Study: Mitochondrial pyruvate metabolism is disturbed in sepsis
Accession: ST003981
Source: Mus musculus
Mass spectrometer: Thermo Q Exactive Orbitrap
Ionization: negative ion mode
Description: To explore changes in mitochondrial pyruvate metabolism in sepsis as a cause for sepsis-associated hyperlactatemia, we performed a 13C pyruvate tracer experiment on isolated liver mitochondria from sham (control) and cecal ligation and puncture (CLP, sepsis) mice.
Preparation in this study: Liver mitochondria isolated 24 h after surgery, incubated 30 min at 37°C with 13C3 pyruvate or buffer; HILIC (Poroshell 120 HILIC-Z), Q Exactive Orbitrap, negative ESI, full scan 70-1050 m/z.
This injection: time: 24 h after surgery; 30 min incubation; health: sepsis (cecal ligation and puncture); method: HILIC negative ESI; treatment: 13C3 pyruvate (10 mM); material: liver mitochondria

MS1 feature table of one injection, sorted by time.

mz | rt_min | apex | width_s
725.593 | 31.47 | 1.7e6 | 15
469.437 | 31.47 | 7.8e5 | 11
547.473 | 31.47 | 5.8e5 | 10
213.074 | 31.47 | 5.7e5 | 9
279.225 | 31.48 | 9.0e6 | 7
375.219 | 31.48 | 1.4e6 | 14
613.514 | 31.48 | 7.5e5 | 13
581.455 | 31.48 | 7.0e5 | 13
481.299 | 31.49 | 7.3e5 | 11
774.563 | 31.49 | 6.0e5 | 10
361.234 | 31.50 | 1.6e6 | 18
280.245 | 31.50 | 9.3e5 | 6
337.284 | 31.51 | 1.5e6 | 26
457.363 | 31.52 | 2.4e6 | 48
279.184 | 31.52 | 7.1e5 | 5
462.333 | 31.52 | 6.8e5 | 14
212.070 | 31.52 | 5.9e5 | 27
147.030 | 31.54 | 6.1e5 | 23
658.577 | 31.55 | 2.0e6 | 9
458.367 | 31.55 | 7.4e5 | 38
469.364 | 31.57 | 1.8e6 | 19
267.232 | 31.58 | 1.3e7 | 14
326.268 | 31.58 | 2.5e6 | 17
386.289 | 31.58 | 1.5e6 | 18
416.310 | 31.58 | 7.2e5 | 13
414.313 | 31.60 | 2.0e6 | 17
113.024 | 31.60 | 1.9e6 | 25
99.009 | 31.60 | 7.4e5 | 6
470.367 | 31.60 | 5.3e5 | 19
609.489 | 31.61 | 7.8e5 | 5
213.074 | 31.61 | 5.3e5 | 11
439.361 | 31.63 | 7.9e6 | 14
378.336 | 31.63 | 5.2e6 | 14
311.294 | 31.64 | 1.9e6 | 28
461.290 | 31.64 | 1.2e6 | 15
414.332 | 31.64 | 7.4e5 | 14
283.238 | 31.64 | 6.0e5 | 15
424.342 | 31.65 | 1.3e6 | 14
481.400 | 31.65 | 9.6e5 | 12
437.290 | 31.67 | 1.0e6 | 13
114.092 | 31.67 | 1.0e6 | 20
332.269 | 31.67 | 9.8e5 | 23
257.239 | 31.68 | 1.2e6 | 3
399.274 | 31.68 | 5.8e5 | 10
419.318 | 31.68 | 5.4e5 | 265
413.289 | 31.69 | 1.2e7 | 11
455.384 | 31.69 | 5.9e6 | 13
267.243 | 31.69 | 9.8e5 | 15
695.311 | 31.71 | 2.7e6 | 9
431.340 | 31.73 | 8.1e5 | 15
459.379 | 31.75 | 8.9e5 | 13
391.242 | 31.76 | 1.4e6 | 12
661.522 | 31.76 | 1.2e6 | 15
535.473 | 31.76 | 9.1e5 | 11
365.223 | 31.76 | 8.4e5 | 14
394.350 | 31.76 | 5.7e5 | 26
255.225 | 31.77 | 8.6e6 | 4
635.581 | 31.77 | 1.7e6 | 11
255.215 | 31.77 | 1.1e6 | 7
255.220 | 31.78 | 2.2e6 | 3
585.489 | 31.78 | 1.6e6 | 7
390.248 | 31.78 | 9.7e5 | 13
609.510 | 31.79 | 4.5e6 | 9
559.308 | 31.79 | 1.3e6 | 36
305.237 | 31.79 | 9.5e5 | 5
256.225 | 31.79 | 6.8e5 | 9
635.504 | 31.79 | 6.7e5 | 10
662.525 | 31.79 | 6.5e5 | 14
530.372 | 31.79 | 5.5e5 | 16
483.416 | 31.79 | 5.2e5 | 12
651.604 | 31.80 | 1.4e6 | 11
653.583 | 31.80 | 1.3e6 | 9
659.525 | 31.80 | 1.0e6 | 8
316.255 | 31.80 | 9.0e5 | 13
611.536 | 31.80 | 9.0e5 | 10
779.569 | 31.80 | 7.9e5 | 13
343.220 | 31.80 | 6.8e5 | 11
603.529 | 31.80 | 5.2e5 | 14
561.489 | 31.81 | 9.1e6 | 11
634.577 | 31.81 | 4.0e6 | 10
389.244 | 31.81 | 4.0e6 | 13
355.294 | 31.81 | 3.5e6 | 15
369.239 | 31.81 | 2.0e6 | 38
341.223 | 31.81 | 1.8e6 | 14
638.526 | 31.81 | 1.5e6 | 13
288.229 | 31.81 | 1.2e6 | 14
891.527 | 31.81 | 1.1e6 | 7
751.607 | 31.81 | 8.6e5 | 12
765.552 | 31.81 | 7.0e5 | 18
633.509 | 31.81 | 6.4e5 | 6
255.788 | 31.81 | 6.1e5 | 14
301.237 | 31.81 | 2.8e6 | 15
337.234 | 31.81 | 2.5e6 | 17
611.504 | 31.81 | 1.4e6 | 10
533.454 | 31.81 | 1.3e6 | 13
433.319 | 31.81 | 1.2e6 | 36
355.156 | 31.81 | 6.9e5 | 11
152.035 | 31.81 | 6.0e5 | 8
315.252 | 31.82 | 4.6e6 | 14
602.526 | 31.82 | 2.2e6 | 16
702.596 | 31.82 | 1.4e6 | 15
652.607 | 31.82 | 8.1e5 | 10
258.239 | 31.83 | 8.9e5 | 15
483.326 | 31.83 | 8.8e5 | 39
342.226 | 31.83 | 8.6e5 | 19
417.284 | 31.83 | 8.5e5 | 14
213.074 | 31.83 | 6.6e5 | 23
256.424 | 31.83 | 6.1e5 | 13
602.414 | 31.83 | 5.2e5 | 13
256.228 | 31.84 | 2.3e6 | 7
845.531 | 31.84 | 1.3e6 | 18
665.583 | 31.84 | 6.4e5 | 11
254.048 | 31.84 | 6.3e5 | 8
293.205 | 31.84 | 6.0e5 | 13
338.237 | 31.84 | 5.6e5 | 16
196.170 | 31.84 | 5.4e5 | 17
484.400 | 31.84 | 5.3e5 | 11
255.226 | 31.85 | 1.3e7 | 11
351.218 | 31.85 | 1.9e6 | 15
305.239 | 31.85 | 1.1e6 | 11
652.542 | 31.85 | 7.5e5 | 11
366.238 | 31.85 | 5.5e5 | 15
414.357 | 31.86 | 1.9e6 | 14
256.243 | 31.86 | 1.8e6 | 9
601.411 | 31.86 | 1.6e6 | 13
445.319 | 31.86 | 8.3e5 | 16
435.295 | 31.86 | 6.4e5 | 10
587.507 | 31.87 | 1.5e7 | 16
381.258 | 31.87 | 1.9e6 | 38
365.235 | 31.88 | 2.9e6 | 16
291.208 | 31.88 | 1.5e6 | 13
583.352 | 31.88 | 1.4e6 | 225
255.251 | 31.88 | 1.1e6 | 10
750.564 | 31.88 | 1.0e6 | 15
659.546 | 31.88 | 6.5e5 | 14
440.348 | 31.88 | 5.9e5 | 13
601.523 | 31.89 | 5.0e6 | 16
637.523 | 31.89 | 3.6e6 | 13
701.593 | 31.89 | 3.0e6 | 16
651.538 | 31.89 | 1.4e6 | 13
255.340 | 31.89 | 1.1e6 | 13
255.274 | 31.90 | 1.1e6 | 9
821.531 | 31.92 | 3.2e6 | 29
255.242 | 31.92 | 2.8e6 | 17
455.421 | 31.92 | 1.4e6 | 16
764.548 | 31.92 | 1.1e6 | 25
99.009 | 31.92 | 1.0e6 | 19
463.287 | 31.92 | 8.3e5 | 10
131.947 | 31.92 | 5.2e5 | 72
226.144 | 31.93 | 8.8e6 | 161
255.239 | 31.93 | 7.0e6 | 5
589.514 | 31.93 | 1.2e6 | 15
602.482 | 31.93 | 9.3e5 | 31
425.337 | 31.94 | 1.9e6 | 15
393.293 | 31.95 | 6.5e5 | 34
503.322 | 31.95 | 5.2e5 | 11
255.245 | 31.96 | 1.5e6 | 5
332.269 | 31.96 | 9.8e5 | 29
673.394 | 31.96 | 9.5e5 | 55
481.312 | 31.96 | 7.0e5 | 30
293.247 | 31.97 | 1.6e6 | 13
337.309 | 31.97 | 1.2e6 | 27
439.316 | 31.98 | 1.7e6 | 14
568.506 | 31.99 | 7.1e5 | 13
328.284 | 31.99 | 5.3e5 | 14
326.268 | 32.00 | 1.5e6 | 13
486.390 | 32.00 | 7.6e5 | 22
441.369 | 32.02 | 1.1e6 | 15
393.283 | 32.02 | 1.1e6 | 134
381.347 | 32.02 | 1.0e6 | 14
337.284 | 32.03 | 5.8e5 | 17
377.271 | 32.04 | 1.2e6 | 258
473.359 | 32.04 | 7.0e5 | 19
282.240 | 32.04 | 6.0e5 | 9
147.030 | 32.04 | 5.6e5 | 35
161.045 | 32.05 | 6.8e6 | 65
257.239 | 32.05 | 5.6e6 | 6
331.265 | 32.05 | 5.3e6 | 49
559.471 | 32.05 | 5.2e5 | 4
537.488 | 32.06 | 1.1e7 | 7
281.238 | 32.06 | 4.3e6 | 6
284.256 | 32.07 | 8.7e5 | 13
635.525 | 32.07 | 6.2e5 | 9
319.220 | 32.09 | 1.3e6 | 14
502.293 | 32.09 | 7.8e5 | 20
337.320 | 32.10 | 3.0e6 | 15
480.309 | 32.10 | 2.8e6 | 45
481.330 | 32.10 | 2.2e6 | 49
391.250 | 32.10 | 2.2e6 | 15
805.584 | 32.10 | 1.1e6 | 13
318.227 | 32.10 | 9.9e5 | 11
776.579 | 32.10 | 9.4e5 | 15
417.324 | 32.10 | 6.8e5 | 15
461.311 | 32.10 | 5.4e5 | 15
613.523 | 32.11 | 1.3e7 | 14
355.262 | 32.11 | 4.8e6 | 12
627.538 | 32.11 | 4.4e6 | 14
363.249 | 32.11 | 2.1e6 | 15
327.252 | 32.11 | 2.0e6 | 15
70.314 | 32.11 | 1.9e6 | 14
728.611 | 32.11 | 1.4e6 | 13
341.268 | 32.11 | 1.2e6 | 14
481.400 | 32.11 | 1.1e6 | 16
377.235 | 32.12 | 1.4e6 | 13
585.486 | 32.12 | 1.3e6 | 11
615.530 | 32.12 | 9.0e5 | 13
500.333 | 32.12 | 6.5e5 | 14
679.635 | 32.12 | 6.0e5 | 11
397.342 | 32.13 | 5.5e5 | 18
317.223 | 32.14 | 4.2e6 | 13
614.526 | 32.15 | 4.7e6 | 15
628.542 | 32.15 | 1.9e6 | 13
499.330 | 32.15 | 1.8e6 | 15
427.353 | 32.15 | 6.1e5 | 14
501.327 | 32.15 | 5.9e5 | 17
443.300 | 32.15 | 5.4e5 | 13
526.293 | 32.15 | 5.4e5 | 32
281.240 | 32.16 | 7.8e6 | 9
727.608 | 32.16 | 2.8e6 | 14
576.430 | 32.16 | 7.3e5 | 14
574.415 | 32.16 | 5.9e5 | 13
685.562 | 32.16 | 5.2e5 | 15
281.240 | 32.17 | 7.7e6 | 8
283.262 | 32.17 | 2.8e6 | 22
346.284 | 32.17 | 9.5e5 | 20
314.245 | 32.19 | 7.4e5 | 13
727.454 | 32.19 | 1.5e6 | 12
882.518 | 32.19 | 1.0e6 | 22
775.453 | 32.19 | 8.5e5 | 12
532.385 | 32.19 | 5.3e5 | 20
281.260 | 32.20 | 1.3e6 | 15
440.373 | 32.20 | 8.6e5 | 16
881.514 | 32.22 | 1.6e6 | 25
441.336 | 32.23 | 7.8e5 | 19
284.266 | 32.23 | 6.0e5 | 23
281.298 | 32.23 | 5.7e5 | 6
99.009 | 32.24 | 8.4e5 | 63
797.531 | 32.25 | 1.5e6 | 29
663.538 | 32.25 | 6.7e5 | 7
523.375 | 32.26 | 1.4e6 | 21
568.506 | 32.27 | 9.3e5 | 13
453.369 | 32.29 | 1.0e6 | 22
531.474 | 32.29 | 5.2e5 | 20
393.347 | 32.30 | 1.7e6 | 18
465.304 | 32.31 | 8.6e6 | 13
417.332 | 32.37 | 7.0e5 | 16
606.409 | 32.37 | 6.6e5 | 13
463.327 | 32.39 | 1.5e6 | 155
605.406 | 32.40 | 1.9e6 | 13
401.337 | 32.40 | 9.5e5 | 46
297.278 | 32.40 | 6.2e5 | 20
346.284 | 32.42 | 1.1e6 | 22
433.355 | 32.43 | 8.4e5 | 16
469.437 | 32.43 | 7.0e5 | 14
536.443 | 32.44 | 5.2e5 | 14
457.400 | 32.47 | 8.9e6 | 17
554.346 | 32.47 | 2.5e6 | 164
299.269 | 32.48 | 7.6e5 | 17
443.384 | 32.48 | 6.4e5 | 21
325.321 | 32.50 | 7.4e5 | 14
833.516 | 32.51 | 1.2e7 | 30
389.289 | 32.51 | 7.9e5 | 14
98.061 | 32.51 | 5.6e5 | 25
639.538 | 32.52 | 5.2e5 | 14
455.421 | 32.53 | 1.4e6 | 17
860.524 | 32.53 | 5.8e5 | 27
534.464 | 32.54 | 8.1e5 | 16
112.002 | 32.54 | 6.0e5 | 306
415.305 | 32.55 | 6.8e6 | 14
588.430 | 32.55 | 1.7e6 | 21
353.315 | 32.57 | 4.2e6 | 14
391.260 | 32.57 | 1.2e6 | 14
339.300 | 32.58 | 1.1e6 | 37
346.284 | 32.58 | 9.3e5 | 3
329.198 | 32.58 | 6.0e5 | 16
590.446 | 32.59 | 4.1e6 | 20
354.318 | 32.60 | 9.0e5 | 14
835.522 | 32.61 | 1.7e6 | 29
469.400 | 32.62 | 1.1e6 | 16
514.350 | 32.62 | 5.9e5 | 22
332.269 | 32.63 | 9.2e5 | 16
609.321 | 32.63 | 6.2e5 | 15
75.009 | 32.64 | 1.6e6 | 3
323.305 | 32.64 | 7.3e5 | 21
487.375 | 32.65 | 1.1e6 | 20
394.331 | 32.67 | 7.3e5 | 16
346.284 | 32.69 | 1.0e6 | 14
341.315 | 32.69 | 7.0e5 | 18
123.012 | 32.70 | 1.5e6 | 150
75.009 | 32.71 | 1.7e6 | 5
626.346 | 32.72 | 8.0e5 | 58
729.470 | 32.72 | 7.8e5 | 13
432.384 | 32.73 | 8.3e5 | 17
555.350 | 32.74 | 7.6e5 | 99
818.589 | 32.77 | 1.1e6 | 138
357.278 | 32.78 | 4.9e6 | 16
513.346 | 32.78 | 1.9e6 | 23
537.391 | 32.79 | 4.0e6 | 22
515.343 | 32.79 | 6.1e5 | 21
295.263 | 32.80 | 4.6e6 | 16
553.385 | 32.80 | 1.5e6 | 22
279.243 | 32.80 | 1.1e6 | 31
455.384 | 32.81 | 7.4e6 | 17
395.363 | 32.81 | 5.2e6 | 16
431.340 | 32.81 | 1.5e6 | 15
335.269 | 32.81 | 1.1e6 | 25
808.502 | 32.81 | 1.0e6 | 35
741.470 | 32.81 | 9.1e5 | 13
560.436 | 32.82 | 3.6e6 | 15
819.593 | 32.82 | 6.1e5 | 140
505.374 | 32.85 | 7.2e6 | 154
602.446 | 32.85 | 6.0e6 | 16
296.266 | 32.85 | 9.9e5 | 16
807.499 | 32.86 | 3.3e6 | 39
438.358 | 32.86 | 3.2e6 | 18
75.009 | 32.86 | 1.7e6 | 9
346.284 | 32.87 | 9.9e5 | 9
378.336 | 32.89 | 1.1e6 | 18
572.436 | 32.89 | 5.7e5 | 24
603.449 | 32.90 | 2.0e6 | 16
469.364 | 32.90 | 7.8e5 | 21
457.364 | 32.90 | 6.9e5 | 25
604.461 | 32.91 | 1.4e7 | 17
806.495 | 32.91 | 6.6e6 | 40
602.346 | 32.91 | 7.1e5 | 61
839.484 | 32.92 | 1.2e6 | 15
445.353 | 32.94 | 1.5e6 | 116
606.457 | 32.97 | 5.4e5 | 14
283.263 | 32.99 | 1.0e7 | 5
815.484 | 32.99 | 3.6e6 | 19
578.346 | 32.99 | 1.8e6 | 98
424.389 | 33.01 | 9.1e5 | 20
346.284 | 33.02 | 9.6e5 | 3
87.045 | 33.03 | 1.6e7 | 3
469.437 | 33.04 | 1.1e6 | 18
363.324 | 33.05 | 5.2e5 | 27
134.895 | 33.09 | 6.0e5 | 53
526.459 | 33.10 | 9.1e5 | 39
333.278 | 33.11 | 1.8e6 | 17
579.350 | 33.12 | 5.7e5 | 92
492.405 | 33.15 | 7.2e5 | 17
767.485 | 33.17 | 4.5e6 | 18
213.074 | 33.17 | 6.9e5 | 152
212.080 | 33.17 | 5.7e5 | 14
883.530 | 33.18 | 9.8e6 | 33
791.484 | 33.18 | 6.4e6 | 15
773.532 | 33.18 | 3.8e6 | 27
284.260 | 33.18 | 1.1e6 | 5
782.496 | 33.19 | 4.1e6 | 34
745.501 | 33.19 | 2.6e6 | 25
823.547 | 33.19 | 1.2e6 | 21
284.258 | 33.19 | 1.0e6 | 11
730.627 | 33.19 | 5.6e5 | 15
99.009 | 33.20 | 8.3e5 | 24
286.273 | 33.20 | 6.6e5 | 18
383.255 | 33.21 | 6.6e5 | 22
775.538 | 33.21 | 5.8e5 | 18
615.539 | 33.22 | 4.1e6 | 17
629.554 | 33.22 | 1.9e6 | 16
479.296 | 33.22 | 5.4e5 | 70
859.531 | 33.23 | 5.9e6 | 29
616.461 | 33.23 | 4.4e6 | 19
156.012 | 33.23 | 3.6e6 | 569
70.818 | 33.23 | 1.3e6 | 17
365.265 | 33.23 | 1.3e6 | 21
729.624 | 33.23 | 1.2e6 | 14
321.236 | 33.23 | 7.8e5 | 16
508.349 | 33.23 | 5.6e5 | 44
452.277 | 33.24 | 3.4e6 | 61
329.268 | 33.24 | 2.3e6 | 17
343.283 | 33.24 | 1.4e6 | 17
442.389 | 33.24 | 9.9e5 | 19
316.260 | 33.24 | 7.6e5 | 17
393.266 | 33.25 | 1.6e6 | 17
620.472 | 33.25 | 5.6e5 | 17
630.557 | 33.28 | 8.0e5 | 16
778.594 | 33.28 | 5.6e5 | 17
283.278 | 33.29 | 8.9e5 | 14
618.477 | 33.30 | 1.3e7 | 20
743.485 | 33.30 | 6.2e6 | 15
319.239 | 33.30 | 2.2e6 | 16
478.293 | 33.30 | 2.0e6 | 76
832.510 | 33.30 | 8.4e5 | 30
483.327 | 33.31 | 6.5e5 | 21
346.284 | 33.32 | 1.1e6 | 18
697.438 | 33.33 | 1.2e6 | 124
737.521 | 33.36 | 7.0e5 | 17
736.518 | 33.41 | 1.6e6 | 17
429.369 | 33.41 | 1.6e6 | 28
346.284 | 33.44 | 1.1e6 | 13
655.391 | 33.45 | 5.8e5 | 125
345.281 | 33.48 | 5.8e6 | 155
841.499 | 33.50 | 6.3e6 | 18
90.948 | 33.51 | 1.1e6 | 14
90.947 | 33.51 | 6.7e5 | 13
819.636 | 33.51 | 5.6e5 | 69
331.266 | 33.52 | 5.2e6 | 83
593.551 | 33.52 | 7.1e5 | 9
213.078 | 33.54 | 9.2e6 | 345
99.009 | 33.54 | 8.0e5 | 14
